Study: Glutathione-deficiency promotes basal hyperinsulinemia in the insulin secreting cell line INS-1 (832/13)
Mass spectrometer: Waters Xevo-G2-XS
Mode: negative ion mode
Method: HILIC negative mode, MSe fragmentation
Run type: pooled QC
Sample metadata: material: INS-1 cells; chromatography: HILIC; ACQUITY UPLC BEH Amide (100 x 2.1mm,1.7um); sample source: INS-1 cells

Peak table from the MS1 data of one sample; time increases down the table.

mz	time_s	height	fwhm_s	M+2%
1063.819	90	2.6e3	11	-
954.682	91	2.6e3	15	-
956.695	91	2.3e3	7	-
1039.814	91	2.3e3	20	-
96.960	92	1.1e4	4	-
368.978	92	8.4e3	6	-
823.563	93	5.3e4	28	-
163.018	93	6.1e3	23	-
767.050	93	4.9e3	9	-
809.554	93	4.3e3	10	-
136.006	94	1.0e4	20	-
243.122	94	7.0e3	17	-
173.117	94	6.3e3	23	-
137.032	94	3.8e3	24	-
506.324	94	3.7e3	32	-
395.244	94	2.2e3	26	-
799.549	95	3.3e4	47	-
165.056	95	3.2e4	4	-
722.784	95	1.1e4	19	-
447.288	95	8.4e3	8	-
747.796	95	7.0e3	4	-
924.621	95	6.2e3	10	-
709.480	95	6.2e3	28	-
270.208	95	5.9e3	11	-
946.617	95	5.7e3	7	-
411.348	95	5.2e3	4	-
863.561	95	5.1e3	14	-
497.169	95	4.3e3	6	-
767.827	95	3.4e3	32	-
251.097	95	2.4e3	10	-
788.814	96	2.5e4	13	-
313.165	96	9.5e3	26	-
327.234	96	6.0e3	31	-
194.049	96	5.8e3	11	-
241.216	96	5.4e3	37	-
765.033	96	5.1e3	13	-
237.090	96	4.9e3	10	-
365.267	96	3.8e3	84	-
511.296	96	3.5e3	18	-
402.053	96	2.9e3	6	-
